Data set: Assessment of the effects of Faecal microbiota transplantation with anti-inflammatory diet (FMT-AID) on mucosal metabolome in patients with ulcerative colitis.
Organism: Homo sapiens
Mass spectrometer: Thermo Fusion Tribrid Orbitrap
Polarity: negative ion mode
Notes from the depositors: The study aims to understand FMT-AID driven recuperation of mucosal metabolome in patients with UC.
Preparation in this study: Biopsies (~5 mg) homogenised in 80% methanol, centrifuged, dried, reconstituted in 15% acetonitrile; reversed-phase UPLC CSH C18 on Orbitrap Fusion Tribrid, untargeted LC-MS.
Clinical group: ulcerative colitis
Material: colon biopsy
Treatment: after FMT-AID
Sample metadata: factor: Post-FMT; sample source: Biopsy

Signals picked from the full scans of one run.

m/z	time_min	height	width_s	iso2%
526.849	12.01	1.2e4	30	-
506.197	12.01	1.1e4	16	-
197.009	12.01	9.9e3	25	-
464.878	12.01	9.1e3	18	-
168.836	12.04	7.9e4	44	-
440.889	12.04	6.9e4	37	-
172.830	12.04	6.2e4	41	-
91.013	12.04	2.9e4	37	-
287.612	12.04	2.2e4	25	-
130.947	12.04	2.2e4	21	-
328.890	12.04	2.1e4	34	-
570.847	12.04	1.5e4	48	-
218.972	12.04	1.1e4	12	-
323.125	12.04	1.1e4	27	-
606.275	12.04	9.8e3	11	-
257.049	12.04	9.5e3	23	-
508.876	12.07	4.0e4	39	-
166.994	12.07	3.1e4	28	-
396.891	12.07	2.2e4	32	-
330.899	12.07	1.7e4	27	-
294.885	12.07	1.6e4	66	-
311.935	12.07	1.4e4	39	-
159.947	12.07	1.3e4	41	-
257.919	12.07	1.3e4	52	-
396.877	12.07	1.0e4	23	-
295.609	12.07	8.1e3	14	-
154.974	12.10	6.3e4	37	-
246.075	12.10	6.1e4	25	-
198.932	12.10	5.2e4	34	-
244.972	12.10	5.0e4	21	-
300.902	12.10	4.4e4	68	-
315.127	12.10	2.7e4	23	-
238.078	12.10	2.3e4	27	-
240.081	12.10	1.1e4	43	-
395.909	12.10	9.9e3	21	-
250.888	12.10	9.2e3	23	-
192.993	12.13	5.5e4	28	-
446.906	12.13	5.2e4	43	-
266.919	12.13	1.5e4	30	-
240.075	12.13	1.5e4	21	-
216.977	12.13	1.4e4	18	-
262.070	12.13	1.3e4	25	-
236.026	12.13	1.2e4	20	-
247.065	12.13	1.1e4	25	-
362.873	12.13	1.1e4	36	-
184.950	12.13	1.1e4	30	-
126.979	12.13	1.0e4	32	-
169.014	12.13	9.9e3	14	-
162.934	12.13	9.8e3	12	-
112.983	12.13	9.5e3	43	-
638.835	12.13	9.0e3	16	-
259.010	12.13	9.0e3	23	-
202.997	12.16	9.0e4	28	-
232.915	12.16	6.0e4	73	-
267.044	12.16	6.0e4	30	-
231.052	12.16	5.2e4	25	-
238.932	12.16	3.8e4	69	-
270.971	12.16	3.7e4	23	-
384.936	12.16	3.5e4	41	-
242.976	12.16	3.3e4	21	-
514.893	12.16	3.1e4	37	-
233.057	12.16	2.7e4	28	-
224.062	12.16	1.8e4	32	-
266.053	12.16	1.7e4	21	-
134.922	12.16	1.6e4	78	-
258.021	12.16	1.6e4	21	-
327.921	12.16	1.5e4	30	-
582.881	12.16	1.4e4	34	-
394.892	12.16	1.4e4	46	-
245.565	12.16	1.3e4	14	-
299.919	12.16	1.1e4	78	-
246.062	12.16	1.1e4	20	-
379.922	12.16	1.1e4	32	-
208.922	12.16	1.0e4	16	-
203.995	12.16	9.7e3	16	-
370.887	12.16	9.7e3	55	-
200.859	12.16	8.7e3	12	-
520.911	12.16	8.3e3	14	-
140.986	12.19	9.7e4	53	-
266.036	12.19	5.2e4	25	-
576.864	12.19	2.4e4	36	-
294.954	12.19	2.1e4	27	-
320.953	12.19	1.7e4	18	-
374.907	12.19	1.6e4	44	-
142.929	12.19	1.6e4	55	-
182.900	12.19	1.6e4	34	-
302.899	12.19	1.6e4	50	-
233.067	12.19	1.2e4	23	-
316.135	12.19	1.1e4	14	-
254.073	12.19	1.1e4	21	-
222.948	12.19	1.1e4	71	-
296.617	12.19	1.1e4	16	-
442.894	12.19	9.5e3	41	-
308.916	12.19	8.2e3	32	-
104.954	12.22	5.8e4	85	-
185.038	12.22	4.1e4	25	-
368.890	12.22	3.4e4	55	-
234.912	12.22	2.1e4	82	-
280.938	12.22	1.9e4	36	-
284.878	12.22	1.6e4	28	-
174.960	12.22	1.4e4	12	-
253.919	12.22	1.3e4	50	-
174.002	12.22	8.4e3	39	-
228.960	12.25	3.5e4	36	-
266.018	12.25	2.7e4	25	-
150.983	12.25	2.3e4	43	-
204.957	12.25	1.9e4	37	-
436.877	12.25	1.7e4	41	-
452.923	12.25	1.6e4	36	-
240.929	12.25	1.2e4	57	-
202.961	12.25	1.2e4	43	-
314.055	12.25	1.1e4	32	-
185.911	12.28	2.0e4	27	-
251.031	12.28	1.4e4	16	-
248.073	12.28	1.3e4	21	-
644.852	12.28	1.2e4	28	-
164.998	12.28	1.2e4	25	-
336.856	12.28	1.0e4	34	-
430.860	12.28	9.4e3	59	-
164.072	12.28	9.3e3	62	-
566.835	12.28	7.7e3	16	-
114.056	12.28	7.2e3	52	-
215.922	12.31	8.5e4	30	-
256.955	12.31	5.6e4	48	-
188.903	12.31	1.5e4	39	-
254.054	12.31	1.2e4	28	-
498.848	12.31	9.1e3	36	-
185.916	12.31	7.5e3	18	-
306.938	12.34	2.0e4	32	-
207.968	12.34	1.8e4	48	-
339.878	12.34	1.3e4	37	-
216.922	12.34	1.2e4	20	-
323.029	12.34	1.0e4	50	-
282.029	12.34	9.0e3	32	-
306.919	12.37	2.8e4	55	-
504.865	12.37	1.1e4	48	-
243.890	12.37	9.0e3	39	-
136.964	12.40	1.9e4	66	-
226.996	12.40	1.5e4	62	-
226.928	12.40	6.6e3	25	-
119.947	12.43	7.7e4	75	-
166.924	12.43	6.0e4	84	-
90.994	12.43	4.1e4	20	-
92.928	12.43	2.4e4	60	-
154.898	12.43	1.3e4	50	-
116.914	12.43	1.3e4	43	-
329.849	12.43	1.0e4	39	-
296.890	12.43	1.0e4	21	-
349.907	12.43	9.2e3	32	-
358.861	12.43	8.0e3	21	-
211.061	12.43	5.7e3	21	-
195.953	12.46	1.1e4	50	-
100.935	12.46	1.1e4	27	-
131.951	12.46	9.3e3	53	-
299.924	12.46	8.3e3	48	-
222.886	12.46	7.5e3	21	-
177.903	12.46	7.2e3	30	-
110.985	12.46	5.9e3	21	-
91.013	12.49	3.8e4	20	-
219.952	12.49	2.8e4	62	-
112.972	12.49	1.2e4	52	-
171.043	12.49	1.0e4	59	-
305.018	12.49	9.8e3	32	-
126.881	12.49	8.8e3	59	-
290.874	12.49	8.3e3	36	-
280.104	12.49	7.1e3	11	-
138.980	12.52	2.4e4	69	-
112.988	12.52	1.6e4	34	-
174.961	12.52	1.2e4	41	-
233.861	12.52	1.2e4	41	-
281.864	12.52	1.1e4	55	-
316.532	12.52	8.1e3	36	-
168.991	12.52	7.3e3	34	-
784.150	12.52	6.7e3	25	-
211.918	12.55	6.1e4	57	-
91.014	12.55	3.6e4	16	-
315.833	12.55	3.0e4	57	-
173.540	12.55	1.8e4	11	-
271.929	12.55	1.6e4	64	-
279.867	12.55	1.4e4	43	-
135.895	12.55	1.3e4	68	-
272.967	12.55	6.8e3	11	-
201.889	12.57	2.6e4	39	-
121.944	12.57	2.5e4	68	-
547.957	12.57	2.2e4	28	-
438.567	12.57	1.9e4	37	-
289.934	12.57	1.8e4	64	-
213.880	12.57	1.1e4	39	-
346.056	12.57	7.4e3	23	-
174.887	12.60	2.1e4	68	-
136.863	12.60	1.9e4	30	-
351.905	12.60	1.2e4	64	-
146.983	12.60	8.9e3	64	-
265.851	12.63	7.1e4	57	-
90.994	12.63	3.7e4	16	-
134.866	12.63	2.8e4	71	-
259.816	12.63	2.1e4	48	-
125.873	12.63	1.7e4	57	-
171.832	12.63	1.2e4	9	-
116.914	12.63	1.1e4	18	-
207.015	12.63	9.7e3	73	-
271.835	12.63	9.4e3	30	-
314.024	12.63	8.6e3	50	-
89.015	12.63	8.5e3	21	-
137.899	12.63	8.4e3	41	-
173.118	12.63	7.6e3	46	-
269.838	12.63	7.6e3	21	-
132.900	12.63	7.6e3	23	-
176.884	12.63	7.5e3	20	-
255.822	12.66	5.9e4	50	-
163.897	12.66	5.0e4	71	-
177.957	12.66	3.0e4	60	-
193.952	12.66	2.6e4	59	-
94.925	12.66	1.7e4	57	-
203.886	12.66	1.7e4	46	-
458.078	12.66	1.6e4	39	-
229.012	12.66	1.1e4	78	-
130.059	12.66	7.4e3	11	-
136.892	12.69	3.6e4	69	-
209.834	12.69	1.7e4	41	-
155.866	12.69	1.0e4	48	-
164.836	12.69	9.5e3	61	-
223.840	12.69	8.9e3	27	-
143.935	12.69	8.2e3	30	-
257.819	12.72	5.8e4	48	-
207.837	12.72	4.2e4	53	-
213.915	12.72	1.8e4	55	-
170.871	12.72	1.6e4	77	-
116.931	12.72	1.6e4	48	-
187.874	12.72	1.4e4	50	-
121.904	12.72	9.3e3	86	-
215.869	12.75	6.2e4	59	-
134.865	12.75	4.4e4	77	-
205.840	12.75	4.1e4	52	-
167.837	12.75	3.9e4	46	-
160.842	12.75	3.1e4	62	-
317.831	12.75	2.2e4	57	-
127.870	12.75	1.3e4	46	-
171.832	12.75	1.1e4	11	-
269.845	12.75	1.0e4	57	-
261.939	12.75	8.1e3	52	-
361.872	12.75	7.8e3	20	-
458.579	12.75	7.0e3	28	-
132.868	12.78	7.7e4	68	-
219.845	12.78	6.0e4	59	-
267.848	12.78	5.3e4	59	-
217.866	12.78	4.0e4	55	-
221.843	12.78	3.9e4	57	-
91.013	12.78	3.3e4	11	-
169.833	12.78	3.1e4	37	-
162.839	12.78	2.7e4	59	-
135.902	12.78	2.4e4	70	-
136.863	12.78	2.0e4	12	-
173.539	12.78	1.6e4	62	-
166.975	12.78	1.0e4	64	-
189.871	12.78	9.1e3	46	-
221.852	12.78	7.6e3	36	-
119.907	12.81	3.2e4	73	-
223.849	12.81	8.1e3	36	-
165.894	12.84	1.6e4	73	-
185.875	12.84	1.4e4	43	-
281.855	12.84	8.1e3	48	-
231.881	12.84	8.0e3	12	-
219.863	12.84	7.1e3	39	-
153.868	12.87	1.5e4	46	-
667.093	12.90	1.2e4	73	-
197.808	12.90	1.0e4	41	-
174.829	12.90	9.9e3	16	-
195.811	12.90	7.4e3	21	-
477.566	12.90	6.8e3	16	-
91.013	12.93	3.6e4	5	-
325.537	12.93	1.3e4	61	-
171.832	12.93	1.2e4	9	-
143.935	12.93	8.5e3	16	-
153.056	12.93	7.0e3	37	-
327.859	12.96	1.6e4	66	-
89.025	12.96	1.6e4	62	-
489.571	12.96	8.6e3	36	-
155.046	12.96	7.4e3	12	-
89.026	12.99	1.6e4	36	-
279.857	12.99	1.3e4	71	-
96.961	13.02	7.9e3	9	-
179.071	13.02	7.7e3	38	-
172.061	13.02	5.8e3	27	-
324.529	13.05	1.3e4	64	-
196.985	13.05	1.1e4	14	-
138.987	13.05	6.1e3	12	-
240.081	13.05	5.8e3	14	-
238.871	13.05	5.7e3	25	-
143.935	13.08	1.0e4	9	-
91.013	13.11	4.6e4	32	-
154.975	13.11	1.6e4	32	-
172.868	13.11	1.1e4	77	-
136.910	13.11	7.3e3	34	-
174.982	13.11	6.9e3	45	-
167.035	13.11	6.4e3	16	-
194.054	13.11	6.1e3	27	-
306.859	13.11	5.9e3	14	-
231.881	13.14	1.0e4	14	-
174.002	13.14	5.3e3	16	-
91.014	13.17	3.2e4	9	-
627.123	13.17	1.1e4	59	-
497.569	13.17	1.0e4	38	-
116.914	13.17	8.2e3	18	-
201.113	13.17	7.4e3	61	-
117.936	13.17	6.5e3	11	-
187.874	13.20	1.0e4	15	-
89.015	13.20	1.0e4	23	-
85.029	13.20	7.4e3	9	-
105.019	13.23	9.1e3	32	-
297.862	13.23	8.1e3	20	-
96.962	13.23	6.8e3	22	-
244.888	13.23	5.4e3	9	-
171.832	13.26	1.0e4	18	-
393.850	13.26	8.4e3	38	-
162.934	13.26	6.1e3	7	-
227.903	13.32	6.3e3	25	-
174.961	13.34	8.7e3	45	-
84.990	13.34	6.8e3	34	-
188.933	13.38	1.1e4	59	-
587.030	13.38	5.7e3	13	-
183.103	13.38	4.8e3	18	-
105.018	13.41	8.9e3	22	-
90.994	13.44	4.2e4	34	-
154.975	13.44	2.1e4	22	-
162.049	13.44	6.9e3	66	-
174.930	13.44	6.4e3	7	-
378.858	13.44	5.3e3	30	-
150.983	13.47	8.6e3	16	-
197.082	13.47	7.4e3	11	-
307.896	13.50	8.3e3	23	-
147.066	13.50	5.7e3	12	-
109.029	13.50	4.9e3	14	-
361.926	13.53	8.9e3	54	-
167.035	13.53	5.1e3	9	-
379.050	13.56	5.2e3	14	-
91.013	13.59	3.2e4	9	-
327.921	13.59	6.0e3	11	-
196.062	13.62	6.0e3	11	-
114.056	13.65	7.2e3	27	-
497.569	13.65	6.2e3	16	-
574.760	13.65	6.2e3	27	-
204.942	13.67	6.5e3	16	-
305.918	13.67	5.1e3	12	-
166.059	13.70	6.7e3	25	-
102.028	13.70	4.8e3	11	-
214.049	13.73	5.9e3	12	-
227.129	13.79	7.0e3	48	-
198.041	13.79	5.2e3	18	-
89.034	13.82	9.1e3	9	-
91.006	13.85	4.4e4	9	-
